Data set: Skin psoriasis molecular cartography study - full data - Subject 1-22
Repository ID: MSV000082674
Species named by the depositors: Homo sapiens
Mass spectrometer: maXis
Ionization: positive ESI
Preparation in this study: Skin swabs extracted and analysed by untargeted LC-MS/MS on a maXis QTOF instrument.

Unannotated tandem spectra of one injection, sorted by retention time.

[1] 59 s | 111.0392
# Tall (above 30% of base peak)
111.0400, 105.0192, 99.0127
# Medium (10-30%)
106.0301, 96.0068, 88.0223, 87.0013, 86.9086, 76.0075

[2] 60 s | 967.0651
# Tall (above 30% of base peak)
923.0106, 922.0140
# Medium (10-30%)
945.8941, 943.9936, 927.6650, 923.9873, 923.1536, 923.0612, 896.3397, 789.9863, 719.5901, 678.1039, 677.9889, 676.3449, 563.0191, 553.0073, 546.8257, 545.9777, 542.2192, 534.7828, 454.9451, 453.9407, 450.3519, 380.9720, 319.9423, 258.9570, 229.9185, 177.0205

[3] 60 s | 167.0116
# Tall (above 30% of base peak)
154.9697, 150.9718, 148.9585, 139.9824, 131.9465, 125.0491, 102.9797, 89.0567, 87.0421, 84.9570

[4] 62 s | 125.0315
# Tall (above 30% of base peak)
125.0292, 115.0385, 106.9430, 89.9576

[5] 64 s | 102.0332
# Tall (above 30% of base peak)
88.0206

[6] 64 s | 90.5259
# Tall (above 30% of base peak)
88.0223
# Medium (10-30%)
79.0160

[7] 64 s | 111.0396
# Tall (above 30% of base peak)
99.0122, 96.0087, 95.0857, 88.0231

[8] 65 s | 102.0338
# Tall (above 30% of base peak)
97.0294, 89.0248, 88.0230, 85.0304, 79.0160

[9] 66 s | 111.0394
# Tall (above 30% of base peak)
99.0142, 97.0292, 96.0244, 96.0088, 93.0420, 87.9794, 87.0069, 83.1056, 83.0838

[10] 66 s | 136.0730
# Tall (above 30% of base peak)
136.0745, 135.9175

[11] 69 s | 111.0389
# Tall (above 30% of base peak)
111.0418, 97.0243, 87.0013

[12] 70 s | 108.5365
# Tall (above 30% of base peak)
98.0216, 90.9464, 89.9482, 87.0013, 86.0047

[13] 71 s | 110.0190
# Tall (above 30% of base peak)
110.0218, 108.0167, 99.0121, 97.0262, 87.0050

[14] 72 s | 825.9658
# Tall (above 30% of base peak)
825.9593, 823.0182, 822.0168, 768.9306, 731.1923, 569.1345, 559.9382, 545.8822, 482.1901, 473.1357, 445.9203, 431.1668, 299.9172, 267.8843
# Medium (10-30%)
755.9268, 736.9825, 727.0965, 717.0324, 702.7737, 695.9393, 693.9479, 499.8896, 449.9426, 436.7783, 429.9087, 263.8972, 263.0388, 245.9008

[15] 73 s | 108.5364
# Tall (above 30% of base peak)
98.5099, 98.0137, 97.5125, 96.0087

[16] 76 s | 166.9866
# Tall (above 30% of base peak)
166.9838, 151.0965, 151.0183, 149.0993, 148.9731, 143.9975, 131.9694, 120.9813, 115.9851, 84.9607
# Short (below 10%)
123.9999

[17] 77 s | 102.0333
# Tall (above 30% of base peak)
97.0283, 90.0218
# Medium (10-30%)
88.0186

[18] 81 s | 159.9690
# Tall (above 30% of base peak)
159.9672, 143.9952, 143.1044, 141.9560, 113.9112, 102.9697

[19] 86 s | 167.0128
# Tall (above 30% of base peak)
159.0298, 151.0965, 151.0134, 148.9682, 139.9895, 108.9838, 87.0458, 84.9580
# Medium (10-30%)
161.1704

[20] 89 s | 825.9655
# Tall (above 30% of base peak)
825.9651, 582.9185, 470.7562, 411.9355, 337.8899
# Medium (10-30%)
822.9957, 822.0151, 747.0278, 693.9324, 664.8391, 641.3937, 583.9269, 579.9370, 572.8304, 561.1008, 469.9155, 429.9666, 420.8640, 407.7942, 389.8859, 361.8065, 339.8954, 335.8977, 328.8593, 287.9987, 268.9299
# Short (below 10%)
759.3141, 548.9894

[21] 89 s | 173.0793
# Tall (above 30% of base peak)
173.0781, 157.0854, 115.0940, 114.0892, 99.0458
# Medium (10-30%)
154.0949

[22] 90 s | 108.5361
# Tall (above 30% of base peak)
98.5121
# Medium (10-30%)
97.5125, 89.9595, 89.5076
# Short (below 10%)
98.8955

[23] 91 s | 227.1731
# Tall (above 30% of base peak)
211.1022, 197.1176, 185.0416, 165.9859, 163.9433, 140.9980, 135.0820, 116.9741, 114.0933, 109.1021, 105.0314, 84.0160
# Medium (10-30%)
136.0727

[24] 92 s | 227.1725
# Tall (above 30% of base peak)
114.0913
# Medium (10-30%)
211.1033, 209.1869, 209.1495, 208.9569, 204.9645, 190.9453, 173.8397, 169.0865, 163.9407, 163.1120, 149.0617, 141.9603, 127.1095, 127.0736, 115.1003
# Short (below 10%)
186.9557, 149.1163, 118.0149

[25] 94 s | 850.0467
# Tall (above 30% of base peak)
807.9987
# Medium (10-30%)
809.0006, 802.4518, 723.3599, 677.0222, 675.9849, 658.9217, 655.9755, 612.7167, 543.9611, 523.9518, 471.9431, 438.8665, 433.4113, 432.9231, 373.0129, 370.9884, 347.9322, 339.9357, 327.9803, 299.9310, 297.9341, 248.9120, 247.9313, 245.9382, 236.9711, 227.9272, 164.0298

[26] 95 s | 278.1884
# Tall (above 30% of base peak)
278.1879, 233.0641, 220.0933, 188.1455
# Medium (10-30%)
218.8828, 201.0529

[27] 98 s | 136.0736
# Tall (above 30% of base peak)
136.0736
# Medium (10-30%)
126.0873, 101.0581
# Short (below 10%)
112.7177

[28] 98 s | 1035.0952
# Tall (above 30% of base peak)
948.5737, 923.0071, 922.0081, 737.5170, 688.5436, 624.7228, 248.9277, 227.9242, 112.0611
# Medium (10-30%)
933.4318, 924.3254, 923.9991, 923.2439, 922.2112, 843.5969, 814.0208, 798.0316, 786.6609, 743.4405, 678.0001, 602.8609, 587.2751, 567.9828, 565.9757, 453.9449, 248.9999, 240.9784
# Short (below 10%)
540.4892

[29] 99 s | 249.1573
# Tall (above 30% of base peak)
231.0260, 219.0417, 208.0126, 136.0982, 136.0727
# Medium (10-30%)
154.0831

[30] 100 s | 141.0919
# Tall (above 30% of base peak)
141.0914, 131.0529, 123.0431, 116.9624
# Medium (10-30%)
125.0891
